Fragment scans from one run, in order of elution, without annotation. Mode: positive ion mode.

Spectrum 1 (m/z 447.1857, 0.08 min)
83.0498 12
103.0401 8
111.0443 35
129.0557 8
155.0703 100
156.0752 8
169.0521 16
173.0832 36
215.0942 17
217.1078 29

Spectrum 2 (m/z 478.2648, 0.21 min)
111.0450 6
155.0702 69
156.0753 4
173.0834 14
217.1067 16
389.1873 12
433.2071 100
434.2095 28
478.2641 67

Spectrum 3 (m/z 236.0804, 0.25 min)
155.0701 30
163.0277 13
169.9330 18
183.9122 20
201.9225 25
203.9383 19
213.9224 100
219.9332 11
231.9333 18
236.0843 26

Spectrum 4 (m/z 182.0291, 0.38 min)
113.9639 67
116.9664 15
130.9819 20
131.9742 35
141.9585 10
144.9974 15
156.9974 8
159.0130 100
159.9691 16
160.0135 10

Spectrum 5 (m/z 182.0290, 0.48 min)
90.9481 8
113.9639 100
116.9664 15
130.9819 21
131.9742 51
141.9586 16
144.9974 14
159.0131 90
159.9691 24
160.0136 10

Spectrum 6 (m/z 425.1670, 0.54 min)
217.0695 81
231.0645 7
231.0849 100
232.0918 11

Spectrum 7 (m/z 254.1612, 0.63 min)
89.0604 5
149.0710 25
192.0767 100
193.0824 12
193.0997 9
209.1031 57
210.1065 6

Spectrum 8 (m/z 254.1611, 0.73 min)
149.0709 8
192.0767 100
193.0806 11
209.1032 59
210.1064 7

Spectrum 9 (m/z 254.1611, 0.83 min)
149.0708 7
192.0768 100
193.0805 12
209.1033 57
210.1067 7

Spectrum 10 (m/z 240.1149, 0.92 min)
114.0916 41
125.0154 70
138.9840 20
154.9790 43
156.9946 75
172.9897 30
175.0052 100
198.0211 85
218.9952 79
240.1146 76

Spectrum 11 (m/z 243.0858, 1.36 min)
114.0916 100
115.0953 8
155.0705 9
158.1176 25
214.0585 20
228.0779 4

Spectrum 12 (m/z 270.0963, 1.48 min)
84.9610 9
123.0918 100
149.0723 6
156.1765 14
186.2216 19
192.9137 12
210.9241 7
266.9153 7
270.0962 82

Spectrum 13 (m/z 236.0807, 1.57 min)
155.0701 40
163.0299 19
178.0610 46
183.9148 20
201.9225 30
203.9384 20
213.9225 100
221.0669 25
231.9367 20
236.0845 43

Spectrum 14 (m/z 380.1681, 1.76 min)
89.0613 51
103.0764 73
140.8757 42
196.1129 38
204.1604 45
214.0610 100
355.6643 43
375.3074 47

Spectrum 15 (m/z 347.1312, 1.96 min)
114.0926 3
136.0625 2
155.0714 1
235.1193 1
245.1028 1
259.0815 1
279.0842 1
289.0414 1
303.1080 1
347.1308 100

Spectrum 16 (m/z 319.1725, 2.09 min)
303.0956 1
319.1725 100

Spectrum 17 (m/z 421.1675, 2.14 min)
123.0933 5
140.0697 2
155.0717 1
325.7257 1
338.8391 1
363.1689 4
421.1667 100

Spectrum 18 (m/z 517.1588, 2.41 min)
301.0592 100
302.0624 15
319.0698 34
320.0733 5

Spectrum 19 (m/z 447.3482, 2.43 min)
89.0602 34
103.0757 37
133.0876 23
147.1036 11
151.0887 9
155.0719 11
301.0593 100
302.0633 20
319.0697 36
386.2537 7

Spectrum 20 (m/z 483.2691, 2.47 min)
83.0861 21
149.0709 13
167.0815 100
168.0850 8
249.1594 13

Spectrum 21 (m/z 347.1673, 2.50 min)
88.0762 100
262.1186 40
301.1620 44

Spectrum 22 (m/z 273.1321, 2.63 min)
83.0506 11
111.0445 24
129.0563 10
155.0724 13
200.0431 100
201.0466 12
201.0759 12
212.0918 54
232.9322 7
258.0869 23

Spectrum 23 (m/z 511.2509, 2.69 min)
490.6976 1
511.2517 100

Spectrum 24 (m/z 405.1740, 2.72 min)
123.0932 2
140.0699 2
149.0728 3
155.0701 6
173.0807 4
217.1111 2
333.1525 3
359.1744 2
389.1797 6
405.1721 100

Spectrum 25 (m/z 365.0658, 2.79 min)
84.9602 9
100.9913 6
119.0018 19
137.0121 9
145.0170 9
163.0277 100
181.0382 28
191.0226 96
209.0332 18
365.0655 33

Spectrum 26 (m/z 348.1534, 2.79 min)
155.0704 4
173.0833 5
175.0451 12
188.0793 20
214.0588 3
217.1071 10
232.0692 42
233.0721 5
333.1537 4
348.1538 100

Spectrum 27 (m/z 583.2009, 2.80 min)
303.0949 100
304.0981 18

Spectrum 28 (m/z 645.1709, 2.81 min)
119.0017 6
145.0169 6
163.0276 58
181.0382 16
191.0225 87
192.0259 5
209.0330 17
365.0652 100
366.0684 20
383.0757 18

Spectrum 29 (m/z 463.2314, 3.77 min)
111.0443 5
123.0918 7
155.0701 4
187.0892 5
249.0867 19
268.0832 7
273.0959 7
377.1413 4
403.1490 7
463.2301 100

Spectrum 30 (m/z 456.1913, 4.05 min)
149.0710 1
456.1917 100

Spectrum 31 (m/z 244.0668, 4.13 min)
83.0497 34
85.0653 27
111.0443 35
116.9635 25
145.0221 41
155.0702 100
178.9998 60
180.0430 50
189.0482 36
244.0666 74

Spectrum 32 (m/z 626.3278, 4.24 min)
111.0442 23
155.0701 100
173.0807 25
193.0970 20
217.1069 21
231.1124 20
259.1074 100
303.1334 22
581.2701 78
582.2732 29

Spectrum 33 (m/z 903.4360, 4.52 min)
111.0443 18
149.0709 16
155.0702 100
173.0808 30
193.0971 22
217.1068 40
259.1075 35
261.1332 11
365.1702 20
433.2065 21

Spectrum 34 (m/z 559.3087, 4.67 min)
83.0861 7
123.0918 18
149.0709 21
167.0814 100
168.0851 9
297.1342 5
315.1447 6
359.1346 42
360.1377 9
441.2129 8

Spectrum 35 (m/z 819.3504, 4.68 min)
111.0456 3
155.0702 18
173.0809 7
217.1071 5
219.0801 2
261.1371 1
389.1883 1
433.2071 2
775.3625 2
819.3515 100

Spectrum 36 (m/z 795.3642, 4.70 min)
83.0496 6
111.0443 19
129.0546 7
155.0701 100
156.0735 7
173.0807 55
217.1068 40
259.1072 7
389.1801 13
433.2063 19

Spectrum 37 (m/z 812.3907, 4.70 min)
111.0443 20
155.0701 100
156.0736 7
173.0807 64
217.1068 52
259.1074 10
389.1801 16
433.2065 29
649.3062 7
797.3698 7

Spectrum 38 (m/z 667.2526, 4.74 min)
103.0757 1
111.0443 3
155.0701 13
173.0807 7
217.1069 7
389.1801 2
433.2059 4
493.2145 2
519.1944 2
667.2581 100

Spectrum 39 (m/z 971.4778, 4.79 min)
83.0497 6
111.0443 15
155.0702 100
156.0737 7
173.0808 27
217.1070 38
261.1331 11
389.1800 7
433.2068 23
649.3064 9

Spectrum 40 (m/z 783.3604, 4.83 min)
111.0443 40
129.0547 17
149.0712 18
155.0703 100
173.0809 44
185.0808 16
217.1070 41
259.1076 20
401.1806 18
617.2808 20

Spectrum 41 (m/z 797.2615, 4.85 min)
111.0443 12
155.0702 47
173.0809 11
217.1070 12
251.0800 78
259.1075 26
273.0643 22
361.1167 100
362.1203 15
471.1535 25

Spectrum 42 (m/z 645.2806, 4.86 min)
111.0456 9
149.0709 9
155.0702 49
173.0808 10
193.0971 7
217.1069 11
219.0762 12
251.0799 12
322.1172 9
344.1301 100

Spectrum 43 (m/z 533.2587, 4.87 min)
83.0505 12
89.0602 21
103.0757 30
111.0443 30
127.0755 94
155.0701 100
173.0808 95
217.1068 44
255.1231 12
517.2276 11

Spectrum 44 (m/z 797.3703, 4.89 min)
111.0443 22
149.0709 10
155.0701 100
173.0808 23
193.0970 17
217.1069 20
231.1126 19
259.1075 61
303.1334 18
797.3688 11

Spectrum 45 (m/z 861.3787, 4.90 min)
111.0443 22
149.0709 38
155.0701 100
173.0808 32
193.0971 31
217.1069 42
219.0762 46
259.1074 38
365.1703 32
433.2063 19

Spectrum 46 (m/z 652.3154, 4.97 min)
111.0443 19
155.0702 100
156.0736 48
157.0751 20
173.0807 23
174.0841 12
217.1069 26
218.1103 17
219.1120 11
652.3145 13

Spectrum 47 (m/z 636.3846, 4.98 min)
89.0602 5
95.0163 4
103.0757 100
104.0790 6
147.0472 15
147.1015 27
191.0732 6
207.0867 5
251.1126 5

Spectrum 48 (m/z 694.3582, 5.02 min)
83.0497 6
111.0443 16
155.0702 100
156.0736 13
173.0808 27
217.1069 29
218.1102 5
261.1328 6
649.3060 20
650.3085 5

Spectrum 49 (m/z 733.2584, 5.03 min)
103.0768 11
155.0703 14
163.0277 20
251.0799 96
252.0832 9
255.0531 11
273.0642 48
291.0744 12
361.1165 49
733.2582 100

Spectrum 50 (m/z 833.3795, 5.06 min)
83.0498 9
111.0443 41
129.0547 15
155.0702 100
156.0736 8
173.0808 38
217.1069 34
229.1069 13
433.2068 10
833.3767 75

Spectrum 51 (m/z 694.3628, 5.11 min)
111.0443 21
129.0547 7
155.0701 100
156.0736 13
173.0808 33
217.1068 33
401.1802 10
649.3058 29
650.3090 9
694.3638 8

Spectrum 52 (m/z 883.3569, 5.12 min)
111.0444 2
129.0564 1
155.0703 10
173.0807 4
217.1069 4
433.2067 2
649.3148 1
709.3175 2
735.2905 2
883.3574 100

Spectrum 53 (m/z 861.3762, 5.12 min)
111.0442 23
149.0708 36
155.0701 100
173.0808 25
193.0970 31
217.1069 33
219.0762 43
259.1074 31
365.1702 28
433.2064 12

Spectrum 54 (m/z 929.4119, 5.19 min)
83.0497 6
111.0443 20
155.0702 100
156.0735 8
173.0808 29
217.1069 37
219.0762 44
261.1330 8
433.2067 16
649.3058 6

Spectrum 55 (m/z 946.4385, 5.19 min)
111.0443 18
155.0701 100
156.0736 8
173.0808 30
217.1069 41
219.0762 44
261.1330 10
281.1128 7
433.2065 20
649.3063 9

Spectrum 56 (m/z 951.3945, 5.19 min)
103.0766 1
155.0699 2
156.0758 1
173.0833 1
217.1100 1
219.0797 1
907.3980 2
908.4258 1
951.3938 100

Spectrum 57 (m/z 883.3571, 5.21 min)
111.0443 5
155.0702 28
173.0808 10
217.1068 11
219.0760 5
389.1796 3
433.2060 5
709.3142 2
735.2913 3
883.3571 100

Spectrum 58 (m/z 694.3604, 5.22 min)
83.0505 6
111.0442 16
155.0701 100
156.0735 11
173.0808 29
217.1069 30
261.1329 6
649.3060 29
650.3095 7
694.3572 7

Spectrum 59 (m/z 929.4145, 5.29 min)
83.0497 7
111.0443 18
155.0701 100
156.0734 9
173.0807 29
217.1068 37
219.0761 43
261.1330 8
389.1807 7
433.2066 16

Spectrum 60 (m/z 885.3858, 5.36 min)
111.0443 16
155.0702 100
156.0736 9
173.0808 35
217.1069 35
219.0762 46
261.1329 9
325.1390 7
389.1800 12
433.2063 10

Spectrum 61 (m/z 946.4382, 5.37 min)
111.0442 19
155.0701 100
156.0735 8
173.0807 30
217.1068 40
219.0762 48
261.1330 8
281.1126 8
433.2064 17
649.3057 7

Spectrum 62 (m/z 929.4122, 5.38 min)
111.0442 19
155.0701 100
156.0735 9
173.0807 29
217.1068 41
219.0761 47
261.1329 9
281.1127 8
433.2064 19
649.3058 7

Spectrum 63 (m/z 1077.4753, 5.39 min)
111.0443 22
149.0709 30
155.0701 100
173.0808 27
193.0970 24
217.1068 32
219.0762 34
259.1075 34
365.1703 17
433.2063 10

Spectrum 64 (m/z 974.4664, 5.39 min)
111.0443 19
155.0702 100
156.0735 8
173.0808 30
217.1069 40
219.0762 49
261.1330 11
281.1129 9
433.2067 21
649.3065 10

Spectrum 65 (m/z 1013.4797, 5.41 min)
111.0443 21
155.0702 100
173.0807 24
193.0971 17
217.1069 21
231.1126 14
251.0799 23
259.1075 45
303.1335 14
361.1167 27

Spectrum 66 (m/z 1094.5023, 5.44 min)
111.0444 18
149.0709 29
155.0701 100
173.0835 29
193.1001 27
217.1070 32
219.0762 36
259.1075 31
365.1702 17
433.2166 9

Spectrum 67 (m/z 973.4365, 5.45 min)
83.0497 6
111.0443 20
155.0702 100
156.0759 11
173.0810 30
217.1069 35
219.0762 41
261.1333 15
433.2067 12
477.2428 6

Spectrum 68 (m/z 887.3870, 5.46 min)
155.0705 1
887.3876 100

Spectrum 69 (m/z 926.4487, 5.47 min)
83.0496 6
111.0443 15
155.0701 100
156.0735 10
173.0807 24
217.1068 23
389.1802 5
433.2067 6
865.4049 6
909.4318 5

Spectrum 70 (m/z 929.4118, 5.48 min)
111.0443 17
155.0702 100
156.0735 15
173.0808 28
217.1069 34
218.1101 6
219.0763 35
261.1331 8
433.2067 17
649.3063 6

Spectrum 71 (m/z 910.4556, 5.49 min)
83.0497 7
111.0443 16
155.0702 100
156.0735 12
173.0808 23
217.1069 22
261.1329 5
389.1801 5
433.2062 6
865.4054 8

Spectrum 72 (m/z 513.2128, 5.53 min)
99.0443 2
101.0600 9
103.0757 2
111.0443 4
155.0701 15
173.0807 6
208.1017 2
217.1068 7
391.1722 4
513.2091 100

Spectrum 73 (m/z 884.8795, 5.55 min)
111.0443 16
155.0701 100
156.0735 29
173.0808 18
217.1069 18
251.0799 9
452.1800 64
452.6816 37
453.1826 12
867.4113 19

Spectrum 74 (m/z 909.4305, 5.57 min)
83.0497 7
111.0443 16
129.0547 5
155.0702 100
156.0735 8
173.0808 25
217.1069 23
261.1330 6
389.1804 5
433.2064 7

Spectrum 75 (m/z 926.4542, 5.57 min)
83.0497 7
111.0443 17
129.0547 5
155.0702 100
156.0736 7
173.0808 28
217.1070 26
261.1331 6
433.2068 7
909.4328 6

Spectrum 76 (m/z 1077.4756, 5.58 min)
111.0443 21
149.0710 28
155.0702 100
173.0809 24
193.0972 24
217.1070 29
219.0763 32
259.1076 30
365.1705 19
433.2066 9

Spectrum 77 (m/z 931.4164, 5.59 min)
111.0453 2
155.0701 15
156.0739 4
173.0810 6
217.1104 4
218.1138 3
219.0798 3
220.0822 1
270.3200 3
931.4141 100

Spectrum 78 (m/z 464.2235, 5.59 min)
101.0601 6
105.0338 10
111.0443 5
129.0911 7
149.0597 100
150.0631 11
155.0702 18
173.0808 9
217.1069 9

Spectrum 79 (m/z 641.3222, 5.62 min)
123.0806 100
124.0838 9
149.0596 15
149.0710 48
150.0742 4
271.1438 77
272.1471 14
327.2064 35
328.2097 9

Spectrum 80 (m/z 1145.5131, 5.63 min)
83.0497 8
111.0443 18
129.0547 5
155.0702 100
156.0735 8
173.0808 27
217.1069 31
219.0763 36
261.1330 6
433.2065 11

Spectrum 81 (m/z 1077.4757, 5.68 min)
111.0443 22
149.0709 32
155.0702 100
173.0808 29
193.0971 25
217.1069 36
219.0762 35
259.1075 38
365.1703 22
433.2064 14

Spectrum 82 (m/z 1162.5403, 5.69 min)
83.0497 6
111.0443 16
155.0702 100
156.0736 8
173.0808 24
217.1069 31
219.0763 36
261.1334 6
433.2063 12
649.3060 6

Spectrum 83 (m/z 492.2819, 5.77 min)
85.0654 8
103.0759 12
111.0444 8
113.0600 94
129.0911 100
155.0703 46
173.0810 13
217.1069 53
329.1592 16
345.1915 12

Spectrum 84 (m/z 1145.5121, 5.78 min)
83.0496 7
111.0442 19
155.0700 100
156.0733 8
173.0806 27
217.1067 31
219.0760 39
261.1327 6
325.1386 5
433.2061 11

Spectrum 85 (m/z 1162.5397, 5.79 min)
83.0496 6
111.0442 17
155.0700 100
156.0734 8
173.0807 27
217.1068 33
219.0761 39
261.1328 8
433.2062 13
649.3056 6

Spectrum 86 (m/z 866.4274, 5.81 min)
83.0497 7
111.0443 19
129.0546 7
155.0701 100
156.0735 12
173.0807 34
217.1068 27
389.1802 8
433.2065 6
849.4102 8

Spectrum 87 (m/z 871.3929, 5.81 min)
89.0602 1
103.0757 3
111.0442 2
147.1013 1
149.0729 1
155.0701 7
173.0807 2
217.1072 2
433.2061 1
871.3923 100

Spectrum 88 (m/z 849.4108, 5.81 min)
83.0497 8
111.0443 24
129.0547 11
155.0701 100
156.0736 9
173.0808 45
217.1069 28
389.1802 10
433.2064 5
849.4102 5

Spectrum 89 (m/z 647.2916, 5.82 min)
83.0497 8
103.0757 4
111.0443 18
127.0754 5
129.0547 6
155.0702 100
156.0735 10
173.0808 27
217.1069 30

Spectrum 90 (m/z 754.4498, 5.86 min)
89.0602 30
103.0757 66
133.0859 24
147.1015 25
155.0702 25
217.1068 9
219.0762 21
385.2428 16
397.2119 100
398.2150 29

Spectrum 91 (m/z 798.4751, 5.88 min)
89.0602 33
103.0757 82
133.0860 23
147.1015 29
155.0701 18
217.1070 8
219.0763 22
397.2119 100
398.2153 30
429.2696 11

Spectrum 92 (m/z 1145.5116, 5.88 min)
83.0497 7
111.0443 17
129.0547 5
155.0702 100
156.0736 9
173.0809 26
217.1070 30
219.0764 36
261.1333 7
433.2067 12

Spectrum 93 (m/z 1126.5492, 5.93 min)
83.0496 6
111.0443 16
127.0754 4
129.0546 5
155.0701 100
156.0735 10
173.0807 23
217.1068 21
389.1804 4
433.2064 5

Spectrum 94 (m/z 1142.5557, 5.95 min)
83.0497 7
111.0443 16
127.0754 5
129.0547 5
155.0701 100
156.0735 8
173.0807 23
217.1068 22
261.1330 5
433.2066 5

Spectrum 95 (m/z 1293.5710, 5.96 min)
111.0442 22
149.0708 26
155.0701 100
173.0807 25
193.0970 24
217.1068 29
219.0761 29
259.1073 31
365.1701 15
433.2061 10

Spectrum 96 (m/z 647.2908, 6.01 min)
83.0497 7
103.0757 11
111.0443 17
127.0754 5
129.0546 5
155.0701 100
156.0735 11
173.0807 24
217.1068 28
218.1102 4

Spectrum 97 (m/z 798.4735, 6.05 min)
89.0602 52
103.0757 93
123.0805 11
133.0859 40
147.1014 38
177.1120 13
219.0761 20
397.2118 100
398.2149 28
429.2690 21

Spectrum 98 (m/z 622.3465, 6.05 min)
89.0602 9
103.0757 100
147.0471 8
147.1014 27
155.0701 23
183.0500 7
195.0503 21
217.1069 8
225.0426 8
237.0790 7

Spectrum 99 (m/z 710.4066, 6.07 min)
89.0602 36
103.0757 100
133.0859 31
147.1014 39
155.0700 10
177.1120 9
219.0760 16
341.2164 36
397.2117 68
398.2149 19

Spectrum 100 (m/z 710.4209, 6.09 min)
89.0602 52
103.0757 100
123.0805 11
133.0859 40
147.1014 43
177.1120 13
219.0762 23
341.2165 48
397.2118 98
398.2150 29

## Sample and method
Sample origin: Homo sapiens
Mass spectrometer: Q Exactive
Study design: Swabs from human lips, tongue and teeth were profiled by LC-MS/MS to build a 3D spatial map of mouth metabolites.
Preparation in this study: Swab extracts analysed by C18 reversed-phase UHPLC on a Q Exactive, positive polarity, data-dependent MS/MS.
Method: C18 RP-UHPLC, Q Exactive, positive mode
Material: mouth swab
Data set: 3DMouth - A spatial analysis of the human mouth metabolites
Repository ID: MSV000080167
